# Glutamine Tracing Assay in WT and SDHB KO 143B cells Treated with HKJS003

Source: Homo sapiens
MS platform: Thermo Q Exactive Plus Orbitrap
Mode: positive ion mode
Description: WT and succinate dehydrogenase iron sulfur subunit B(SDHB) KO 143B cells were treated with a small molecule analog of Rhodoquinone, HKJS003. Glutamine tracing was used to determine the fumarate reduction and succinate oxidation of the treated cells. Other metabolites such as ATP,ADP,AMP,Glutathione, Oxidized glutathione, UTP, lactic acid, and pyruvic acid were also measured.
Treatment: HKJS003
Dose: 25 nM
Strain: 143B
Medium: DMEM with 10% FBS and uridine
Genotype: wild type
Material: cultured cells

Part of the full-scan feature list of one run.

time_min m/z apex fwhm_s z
8.38 154.069 4.9e5 18 -
8.40 176.069 6.9e6 11 -
8.40 113.108 2.3e6 34 -
8.42 118.087 6.8e6 6 -
8.42 158.059 8.7e5 11 -
8.42 192.043 6.9e5 9 -
8.42 158.046 6.2e5 10 -
8.45 90.055 2.8e6 7 -
8.45 190.071 8.0e5 11 1
8.45 234.077 7.8e5 10 -
8.45 198.051 6.0e5 9 -
8.47 72.081 1.0e6 41 -
8.47 195.088 9.7e5 13 -
8.47 196.085 5.9e5 11 -
8.49 138.068 5.1e5 9 -
8.52 130.159 9.4e6 28 -
8.52 111.092 1.3e6 43 -
8.52 123.041 8.5e5 18 -
8.52 104.107 6.2e5 6 -
8.54 90.055 4.4e6 9 -
8.57 361.183 1.1e6 11 1
8.57 131.047 1.0e6 6 -
8.59 118.087 7.5e6 10 -
8.59 335.090 2.8e6 16 -
8.59 106.069 1.7e6 6 -
8.59 133.060 1.1e6 6 -
8.59 227.114 8.5e5 14 1
8.59 153.071 8.4e5 4 -
8.59 86.052 8.4e5 4 -
8.59 351.064 6.0e5 16 -
8.61 308.091 3.2e7 13 1
8.61 156.077 1.7e7 28 1
8.61 135.067 1.5e7 6 -
8.61 88.058 7.2e6 6 -
8.61 309.088 5.5e6 13 -
8.61 330.073 4.7e6 16 1
8.61 107.066 2.6e6 6 -
8.61 312.098 1.8e6 13 -
8.61 336.087 1.7e6 16 -
8.61 104.071 1.5e6 13 -
8.61 346.047 1.0e6 16 -
8.61 315.102 1.0e6 13 -
8.61 102.055 7.9e5 6 -
8.61 331.069 7.7e5 14 1
8.61 144.982 7.1e5 27 -
8.64 313.108 1.9e7 13 -
8.64 314.105 1.2e7 13 1
8.64 110.072 4.5e6 16 1
8.64 88.076 4.2e6 38 -
8.64 311.102 3.0e6 13 1
8.64 179.049 1.4e6 13 1
8.64 133.054 9.1e5 6 -
8.64 104.062 7.6e5 6 -
8.66 85.042 3.3e6 9 -
8.66 113.108 2.2e6 30 -
8.66 135.061 1.7e6 14 -
8.66 85.048 9.4e5 6 -
8.68 130.050 8.8e6 7 1
8.68 106.069 5.7e6 8 -
8.68 106.050 1.6e6 8 -
8.68 136.051 5.3e5 11 -
8.68 172.074 4.6e5 13 -
8.71 153.077 9.0e7 13 1
8.71 135.067 2.8e7 10 -
8.71 148.061 2.7e7 13 1
8.71 149.058 2.1e7 13 1
8.71 89.055 1.9e7 8 -
8.71 151.071 1.7e7 13 -
8.71 152.068 1.3e7 13 -
8.71 131.047 7.5e6 11 1
8.71 133.060 5.4e6 13 -
8.71 107.066 4.9e6 8 -
8.71 152.074 4.7e6 8 -
8.71 216.063 4.5e6 10 1
8.71 85.042 4.4e6 8 -
8.71 134.057 4.1e6 10 -
8.71 110.072 3.8e6 7 -
8.71 139.123 1.5e6 67 -
8.71 134.063 1.4e6 13 -
8.71 105.059 1.1e6 11 1
8.71 238.045 8.9e5 8 -
8.71 86.045 8.2e5 13 -
8.73 154.074 7.7e7 13 -
8.73 88.058 1.9e7 11 -
8.73 399.145 8.0e6 11 1
8.73 84.045 4.9e6 10 -
8.73 106.069 4.9e6 7 -
8.73 86.052 3.7e6 11 -
8.73 87.049 3.3e6 7 -
8.73 176.093 2.2e6 11 -
8.73 102.055 1.7e6 10 -
8.73 103.052 1.2e6 13 -
8.73 104.062 9.1e5 8 -
8.73 87.055 8.1e5 13 -
8.73 171.077 6.6e5 13 1
8.73 250.093 5.6e5 10 -
8.73 402.135 5.3e5 13 -
8.75 262.051 6.0e6 30 -
8.75 176.103 1.3e6 16 1
8.75 246.156 7.0e5 10 -
8.75 198.053 5.0e5 11 -
8.75 513.140 4.7e5 7 -
8.78 74.097 1.8e7 17 1
8.78 88.076 4.3e6 29 -
8.78 134.057 3.7e6 11 -
8.78 184.064 2.5e6 8 -
8.78 159.077 1.2e6 13 -
8.78 222.029 9.8e5 17 -
8.78 153.084 7.4e5 10 -
8.80 206.055 4.8e6 18 1
8.80 104.107 1.0e6 7 -
8.80 184.061 1.0e6 14 -
8.80 98.985 6.8e5 7 -
8.82 395.161 1.0e6 21 1
8.82 184.090 6.9e5 10 -
8.82 184.055 5.0e5 14 -
8.85 152.068 2.7e6 6 -
8.85 378.124 5.4e5 11 2
8.87 184.073 4.4e8 17 1
8.87 367.139 9.7e7 14 1
8.87 86.097 2.0e6 17 -
8.87 185.071 1.5e6 17 -
8.87 162.076 1.0e6 11 -
8.87 582.211 5.9e5 13 1
8.90 550.206 4.9e6 11 1
8.90 125.000 1.9e6 17 -
8.90 572.188 8.4e5 10 1
8.92 184.082 3.4e6 14 -
8.92 427.106 3.2e6 16 1
8.92 184.084 3.1e6 9 -
8.92 90.092 1.0e6 34 -
8.92 184.058 5.2e5 10 -
8.94 389.122 2.3e6 14 1
8.97 184.087 5.0e5 9 -
8.99 111.092 1.7e6 254 -
8.99 96.081 4.7e5 75 -
9.06 74.097 1.8e7 7 -
9.06 428.037 5.0e5 13 1
9.09 395.109 5.6e5 11 -
9.11 212.043 6.6e6 11 1
9.11 115.123 7.3e5 73 -
9.13 139.123 1.6e6 63 -
9.16 74.097 1.8e7 10 -
9.16 138.055 1.8e6 7 1
9.16 139.052 7.7e5 11 1
9.16 422.036 5.2e5 13 1
9.16 653.147 4.9e5 16 1
9.18 608.089 4.5e6 14 1
9.18 204.087 4.1e6 10 1
9.18 205.084 1.6e6 12 1
9.18 405.009 9.2e5 11 1
9.18 187.073 8.1e5 12 1
9.18 144.066 6.9e5 12 -
9.21 136.064 2.7e6 12 -
9.21 113.108 2.4e6 19 -
9.21 138.055 2.0e6 11 1
9.21 100.113 7.8e5 126 -
9.21 114.092 7.2e5 136 -
9.23 630.072 5.3e5 16 1
9.30 88.076 4.2e6 10 -
9.35 156.077 3.8e6 20 1
9.35 399.145 5.0e5 16 -
9.37 74.097 1.7e7 12 -
9.37 277.139 4.9e6 12 1
9.40 282.156 2.2e6 12 1
9.40 299.121 9.0e5 12 1
9.40 262.151 6.0e5 12 1
9.45 146.165 1.3e6 14 1
9.47 74.097 1.5e7 17 -
9.47 232.141 1.3e6 10 1
9.47 123.041 1.1e6 53 -
9.50 110.072 8.7e5 12 1
9.57 86.097 5.0e5 71 -
9.59 335.074 8.6e5 12 1
9.59 132.102 6.8e5 13 -
9.62 100.113 6.4e5 22 -
9.66 223.075 9.1e6 14 1
9.66 115.123 7.3e5 36 -
9.66 88.022 5.7e5 14 -
9.69 245.057 8.4e5 16 -
9.69 278.995 6.3e5 16 -
9.69 320.021 6.1e5 17 -
9.74 114.092 7.1e5 16 -
9.78 74.097 1.7e7 16 -
9.78 113.108 2.2e6 38 -
9.81 315.130 5.9e5 13 -
9.81 316.127 4.9e5 12 1
9.83 114.092 6.7e5 10 -
9.93 508.004 2.0e6 14 1
9.98 104.107 1.5e7 9 1
9.98 405.010 2.2e6 13 1
9.98 584.089 1.1e6 12 1
10.00 422.036 8.6e5 13 1
10.00 132.102 5.7e5 12 -
10.03 105.111 9.0e5 17 1
10.03 114.092 6.4e5 15 -
10.05 104.107 1.5e7 13 1
10.07 88.076 4.4e6 51 -
10.12 113.108 2.2e6 44 -
10.15 132.102 6.0e5 17 -
10.22 306.095 6.6e5 12 1
10.22 225.016 5.3e5 12 -
10.24 74.097 1.7e7 10 -
10.24 283.019 1.1e6 13 1
10.24 115.123 6.8e5 25 -
10.24 127.039 6.6e5 12 1
10.24 350.156 5.8e5 12 1
10.27 305.098 5.6e5 12 -
10.29 158.154 1.6e6 52 -
10.32 122.072 7.7e5 32 -
10.34 100.113 6.5e5 32 -
10.39 265.112 2.3e6 31 -
10.41 115.123 6.9e5 10 -
10.44 132.102 5.7e5 39 -
10.46 397.165 9.2e5 28 1
10.46 142.948 4.6e5 45 -
10.51 74.097 1.6e7 9 -
10.56 203.151 1.5e6 19 1
10.58 242.642 9.6e5 16 2
10.75 139.123 1.4e6 134 -
10.78 115.123 6.5e5 19 -
10.80 618.177 6.0e5 12 -
10.80 619.174 5.9e5 12 1
10.80 613.160 5.3e5 12 1
10.90 74.097 1.7e7 12 -
10.90 249.072 5.6e5 12 1
10.92 484.976 6.4e5 15 1
10.97 113.108 2.2e6 73 -
11.00 115.123 6.7e5 15 -
11.02 74.097 1.8e7 12 -
11.07 158.154 1.6e6 81 -
11.14 74.097 1.5e7 7 -
11.14 100.113 6.7e5 47 -
11.16 88.076 4.7e6 26 -
11.19 83.061 4.7e5 13 -
11.21 114.067 5.2e5 97 -
11.26 74.097 1.4e7 6 -
11.29 118.087 6.4e6 119 -
11.29 189.160 1.6e6 16 1
11.31 104.107 7.4e5 10 -
11.36 74.097 1.8e7 12 -
11.43 116.071 1.5e6 20 1
11.43 133.097 1.3e6 19 1
11.48 74.097 1.6e7 6 -
11.53 372.035 5.2e5 52 -
11.62 74.097 1.6e7 17 -
11.67 144.102 6.9e5 20 1
11.67 369.250 5.4e5 20 1
11.72 161.129 1.4e6 22 1
11.72 131.163 8.9e5 150 -
11.77 72.081 8.2e5 113 -
11.84 114.092 6.8e5 118 -
11.96 74.097 1.7e7 39 -
11.99 88.076 4.7e6 19 -
12.16 90.092 1.3e6 209 -
12.18 100.113 6.7e5 57 -
12.28 84.081 1.2e6 7 -
12.30 100.113 6.4e5 12 -
12.37 84.081 2.4e6 6 -
12.40 114.092 6.6e5 9 -
12.45 147.113 1.1e7 17 1
12.45 130.087 6.9e6 17 1
12.45 191.103 6.1e5 20 1
12.47 84.081 2.6e6 12 1
12.49 344.059 8.7e5 13 1
12.52 74.097 1.7e7 10 -
12.52 322.077 1.3e6 13 1
12.54 72.081 8.7e5 13 -
12.57 130.159 9.8e6 229 -
12.57 88.076 5.0e6 30 -
12.57 246.181 1.9e6 17 1
12.57 114.092 7.3e5 16 -
12.59 74.097 1.9e7 4 -
12.59 113.108 2.3e6 38 -
12.59 115.123 6.6e5 51 -
12.66 72.081 8.4e5 12 -
12.71 74.097 1.8e7 7 -
12.71 138.068 6.1e5 22 -
12.76 137.071 7.8e7 27 1
12.76 130.159 1.0e7 14 1
12.76 113.108 2.3e6 17 -
12.76 139.123 1.4e6 42 -
12.76 100.113 6.5e5 10 -
12.78 88.076 5.2e6 45 -
12.81 90.092 1.2e6 17 -
12.83 74.097 1.8e7 10 -
12.83 114.092 7.6e5 6 -
12.88 90.092 1.1e6 6 -
12.90 75.100 8.6e5 9 -
12.93 175.119 2.1e7 20 1
12.95 72.082 8.3e5 14 -
13.00 197.101 6.9e5 22 1
13.05 74.097 1.7e7 22 1
13.07 139.123 1.3e6 12 -
13.07 114.092 7.4e5 14 -
13.24 114.092 6.8e5 9 -
13.34 139.123 1.4e6 32 -
13.41 88.076 4.9e6 9 -
13.43 114.092 7.0e5 26 -
13.58 113.108 2.2e6 23 -
13.60 72.081 8.3e5 10 -
13.70 74.097 1.7e7 16 -
13.87 88.076 4.7e6 10 -
13.96 88.076 5.4e6 20 -
14.04 139.123 1.4e6 30 -
14.06 118.087 6.4e6 93 -
14.11 74.097 1.9e7 13 -
14.11 114.092 7.8e5 33 -
14.33 74.097 1.7e7 9 -
14.40 74.097 1.7e7 6 -
14.45 74.097 1.9e7 6 -
14.45 88.076 5.5e6 16 -
14.47 113.108 2.4e6 52 -
14.54 114.092 7.9e5 19 -
14.54 100.113 7.2e5 80 -
14.62 74.097 1.9e7 26 -
14.62 100.113 7.1e5 10 -
14.71 113.108 2.3e6 7 -
14.76 118.087 6.6e6 20 -
14.76 139.123 1.5e6 38 -
14.86 139.123 1.4e6 6 -
14.96 113.108 2.5e6 12 -
14.98 74.097 1.8e7 15 -
14.98 118.087 6.7e6 64 -
14.98 88.076 5.5e6 15 -
14.98 139.123 1.7e6 19 -
14.98 111.092 1.6e6 183 -
15.10 88.076 5.3e6 6 -
15.15 158.165 9.0e5 74 -
15.15 100.113 7.2e5 26 -
15.17 88.076 5.5e6 20 -
15.44 88.076 5.3e6 6 -
15.46 74.097 1.8e7 13 -
15.46 72.081 9.3e5 115 -
15.63 74.097 1.6e7 6 -
15.70 90.092 1.4e6 175 -
15.85 74.097 1.9e7 12 -
15.87 88.076 5.7e6 23 -
15.99 74.097 1.8e7 6 -
15.99 104.107 1.4e6 6 -
16.04 74.097 1.7e7 6 -
16.21 74.097 1.7e7 7 -
16.38 74.097 1.7e7 7 -
